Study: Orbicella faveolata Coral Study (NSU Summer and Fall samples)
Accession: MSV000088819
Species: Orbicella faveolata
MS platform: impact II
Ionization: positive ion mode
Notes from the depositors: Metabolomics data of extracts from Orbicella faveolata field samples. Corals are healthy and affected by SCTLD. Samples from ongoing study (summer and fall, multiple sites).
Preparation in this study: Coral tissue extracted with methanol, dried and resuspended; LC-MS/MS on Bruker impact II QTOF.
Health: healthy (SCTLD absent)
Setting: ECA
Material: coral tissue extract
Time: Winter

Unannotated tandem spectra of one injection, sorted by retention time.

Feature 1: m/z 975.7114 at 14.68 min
510.390 100
104.107 42
511.394 27
512.396 4

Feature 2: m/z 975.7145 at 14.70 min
510.391 100
104.107 42
511.395 27
512.400 3

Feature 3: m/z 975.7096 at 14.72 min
510.391 100
104.107 42
511.395 26
512.398 4

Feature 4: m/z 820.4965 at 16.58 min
184.073 100
277.180 47
820.494 37
617.477 18
341.304 8
618.480 7
278.183 7
351.217 6
249.185 5
818.594 5
196.073 5
185.076 5
635.487 4
802.485 4

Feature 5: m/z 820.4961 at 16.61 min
184.073 100
277.180 40
820.497 35
617.477 18
618.480 7
278.183 6
818.596 6
341.306 6
351.215 6
196.073 6
249.185 5
185.077 4
635.486 4
802.486 4

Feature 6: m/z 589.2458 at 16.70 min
589.245 100
529.223 14
530.230 11
485.232 9
533.254 6
587.227 6

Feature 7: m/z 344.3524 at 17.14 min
344.352 100
74.060 25

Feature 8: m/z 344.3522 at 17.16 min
344.352 100
74.060 27

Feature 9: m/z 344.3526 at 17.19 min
344.351 100
74.060 26

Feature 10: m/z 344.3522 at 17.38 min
344.352 100
74.060 24

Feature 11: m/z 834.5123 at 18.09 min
184.073 100
277.180 83
834.510 35
137.060 19
249.184 16
278.183 13
649.501 10
617.476 9
802.483 8
231.175 8
832.581 8
341.305 5
364.212 5
185.076 5

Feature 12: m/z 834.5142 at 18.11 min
277.180 100
184.073 94
834.511 44
137.059 21
249.185 20
278.183 17
617.476 12
649.502 11
802.486 10
231.174 10
341.305 6
832.583 6
618.481 5
803.488 5

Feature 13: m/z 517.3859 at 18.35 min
517.386 100

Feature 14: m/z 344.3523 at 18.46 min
344.352 100
74.059 28

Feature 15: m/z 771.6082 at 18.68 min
184.074 100
185.077 10
771.607 6
768.582 5
86.096 4
769.586 4
186.078 3
125.000 3

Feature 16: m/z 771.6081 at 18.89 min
184.073 100
185.076 10
771.606 6
768.581 5
86.096 4
769.586 3
125.000 3
186.078 3

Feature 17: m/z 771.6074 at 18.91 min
184.073 100
185.076 10
771.605 6
768.580 4
86.096 4
125.000 4
769.587 3
186.078 3

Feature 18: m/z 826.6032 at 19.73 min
184.073 100
826.601 39
104.107 27
132.102 10
185.076 9
824.649 7
824.576 6
86.097 4
823.580 4

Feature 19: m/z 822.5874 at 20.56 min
104.107 100
822.585 99
184.073 68
132.102 33
820.616 9
178.107 6
86.096 4
105.109 4
185.077 4

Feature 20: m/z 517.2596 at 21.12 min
517.258 100
488.219 12

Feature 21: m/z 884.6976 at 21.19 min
884.694 100
104.107 61
132.102 18
86.097 4
184.074 4

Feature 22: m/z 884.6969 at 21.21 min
884.694 100
104.107 51
132.102 16
184.073 4
105.110 4

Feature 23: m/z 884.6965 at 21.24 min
884.694 100
104.107 50
132.102 14
184.073 6
178.108 3

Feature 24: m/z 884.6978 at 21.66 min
884.694 100
104.107 51
132.102 16
184.074 3
178.108 3

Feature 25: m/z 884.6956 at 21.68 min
884.694 100
104.107 45
132.102 13
184.073 4

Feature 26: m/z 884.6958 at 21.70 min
884.693 100
104.107 49
132.102 16
184.073 5
178.108 3

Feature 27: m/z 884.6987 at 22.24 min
884.693 100
104.107 58
132.102 16
184.073 10
178.107 5

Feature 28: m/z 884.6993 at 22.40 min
884.693 100
104.107 61
132.102 17
184.074 13
178.109 4

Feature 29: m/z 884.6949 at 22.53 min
884.693 100
104.107 54
132.101 18
184.073 16
105.110 3

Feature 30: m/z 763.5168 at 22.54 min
184.073 100
101.071 54
125.000 4
86.096 4

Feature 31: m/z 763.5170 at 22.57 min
184.073 100
101.071 75
86.096 4
124.999 4
102.074 3

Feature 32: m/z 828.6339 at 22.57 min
828.631 100
104.107 81
184.073 29
132.101 23
86.097 5

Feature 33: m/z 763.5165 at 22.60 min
184.073 100
101.071 76
86.096 4
125.000 3

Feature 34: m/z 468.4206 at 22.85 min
468.418 100
97.101 12
83.085 9
81.070 6
95.085 4

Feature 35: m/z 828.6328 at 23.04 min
828.630 100
104.107 80
184.073 41
132.101 18
178.106 4

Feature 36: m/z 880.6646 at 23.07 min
880.661 100
104.107 59
132.101 25
184.073 9
105.110 3

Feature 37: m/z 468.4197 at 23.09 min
468.419 100
97.101 11
83.086 9
81.069 7

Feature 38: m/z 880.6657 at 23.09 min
880.662 100
104.107 64
132.102 25
184.073 8
178.107 4
105.111 4

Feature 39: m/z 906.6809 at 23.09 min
906.679 100
104.107 65
132.102 19
904.567 8
903.563 7
178.108 4
184.074 3

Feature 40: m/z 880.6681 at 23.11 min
880.662 100
104.107 65
132.101 20
184.073 7
105.111 4
178.108 3

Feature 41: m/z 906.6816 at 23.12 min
906.678 100
104.107 65
132.102 22
904.566 7
903.562 6
184.073 3
105.109 3
86.096 3

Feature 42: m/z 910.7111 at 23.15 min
910.706 100
104.107 87
907.680 58
908.684 33
132.101 26
105.110 9
184.072 6
178.108 5

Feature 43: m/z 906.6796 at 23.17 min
906.679 100
104.107 58
132.101 19
904.564 7
903.559 5
184.073 3
105.111 3

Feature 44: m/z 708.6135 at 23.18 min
708.609 100
85.028 71
144.102 8
97.101 6
83.085 5
95.085 4
109.101 4
81.069 3
111.117 3
135.117 2
86.031 2

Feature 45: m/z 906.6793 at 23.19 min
906.677 100
104.107 68
132.102 20
903.560 6
904.562 6
105.111 5
184.073 4

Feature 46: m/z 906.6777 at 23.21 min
906.677 100
104.107 57
132.102 20
904.563 8
903.562 7
184.073 5
178.108 4
105.110 3

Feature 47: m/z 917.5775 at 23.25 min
917.573 100
639.279 23
579.260 20
607.253 14
580.263 10
565.244 9
640.282 8
885.551 8
552.271 7
503.241 7
551.258 6
184.072 4

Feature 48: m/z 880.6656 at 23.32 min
880.661 100
104.107 54
132.102 26
184.074 10
178.107 4
105.110 4

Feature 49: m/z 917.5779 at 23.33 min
917.573 100
579.260 22
639.278 19
607.254 10
552.272 10
640.282 9
580.265 8
565.243 8
885.553 6
551.263 5
606.247 5
608.257 5
503.243 5
184.073 4

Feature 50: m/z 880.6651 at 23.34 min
880.661 100
104.107 56
132.101 21
184.073 10
105.111 5

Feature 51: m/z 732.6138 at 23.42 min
732.609 100
85.028 72
95.085 17
81.070 14
144.101 12
157.050 12
121.101 8
184.073 8
107.085 7
93.069 7
109.101 6
135.118 6

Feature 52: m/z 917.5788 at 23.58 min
917.575 100
579.258 20
639.279 17
607.253 11
184.073 11
580.264 9
885.548 8
640.282 7
552.272 7
565.245 7
606.244 6
521.252 5

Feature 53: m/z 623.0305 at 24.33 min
623.031 100
540.007 77
477.988 47
393.971 40
475.993 32
455.987 32
558.017 28
331.954 26
413.978 25
415.972 21
351.961 19
289.942 15
269.936 11
291.938 11

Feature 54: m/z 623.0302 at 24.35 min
623.030 100
540.005 78
477.989 44
393.971 37
475.994 35
558.016 28
415.973 27
413.978 27
331.955 26
455.989 26
351.959 17
289.944 16
287.949 15
291.936 13

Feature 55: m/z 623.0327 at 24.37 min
623.031 100
540.008 87
477.989 54
393.970 53
331.955 36
475.996 36
413.976 35
455.988 32
558.017 29
415.973 25
351.959 23
289.944 18
269.937 17
333.949 17

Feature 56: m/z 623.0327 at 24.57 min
623.032 100
540.006 82
393.971 44
477.991 44
331.955 32
475.994 31
455.989 29
558.018 28
415.973 23
413.979 21
351.962 17
541.009 15
125.991 15
289.943 15

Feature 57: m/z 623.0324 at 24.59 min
623.031 100
540.006 80
393.971 48
477.988 46
558.016 32
475.993 32
331.955 27
455.989 25
415.974 24
413.976 23
289.943 20
351.961 19
269.937 13
290.927 13

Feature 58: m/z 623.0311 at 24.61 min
623.031 100
540.007 68
477.989 43
393.970 37
475.993 33
455.988 30
558.018 27
413.978 24
331.954 23
415.972 19
351.960 19
289.943 16
269.937 12
333.950 11

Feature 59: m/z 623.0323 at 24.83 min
623.031 100
540.005 82
477.989 53
393.970 46
413.977 35
475.993 34
455.988 33
331.954 28
558.017 26
415.972 20
351.959 19
289.944 17
269.938 13
290.928 13

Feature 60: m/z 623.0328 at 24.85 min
623.032 100
540.007 75
477.989 41
393.970 37
475.994 31
455.988 23
413.977 22
558.017 21
331.954 19
415.973 19
289.943 16
269.936 15
351.961 14
291.940 11

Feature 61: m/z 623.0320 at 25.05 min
623.032 100
540.007 69
477.990 38
393.970 33
475.994 27
413.977 26
558.019 24
331.953 21
455.988 20
289.944 17
351.960 15
415.973 15
125.992 14

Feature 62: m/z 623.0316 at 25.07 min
540.007 100
623.032 89
393.971 63
477.990 61
558.019 36
415.974 34
413.978 33
331.954 33
351.961 33
475.994 31
455.986 29
289.943 23
125.992 21
269.938 20

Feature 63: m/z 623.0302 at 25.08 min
623.031 100
540.008 85
393.971 59
477.991 50
475.995 46
331.955 44
455.989 38
413.979 35
415.974 30
558.016 28
289.943 21
353.957 20
351.962 19
269.937 18

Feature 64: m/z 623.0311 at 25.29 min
623.033 100
540.005 82
393.971 45
477.989 41
558.016 40
475.994 34
455.986 31
413.976 27
289.943 24
331.957 23
415.975 20
269.936 15

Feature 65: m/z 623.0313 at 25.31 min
623.032 100
540.008 69
477.990 39
393.971 33
475.995 31
351.961 23
558.018 22
455.988 22
413.977 18
331.954 17
415.975 16
289.944 14

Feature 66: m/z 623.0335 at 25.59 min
623.031 100
540.008 80
477.991 45
393.970 34
331.954 31
475.997 25
455.991 25
413.977 22
351.961 22
415.976 21
289.944 20
558.018 19
269.935 15
290.928 15

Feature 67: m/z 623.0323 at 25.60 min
623.031 100
540.006 84
393.972 48
477.992 43
455.987 38
475.997 38
558.016 27
413.977 26
289.945 26
331.955 24
415.972 23
125.992 18
351.960 18
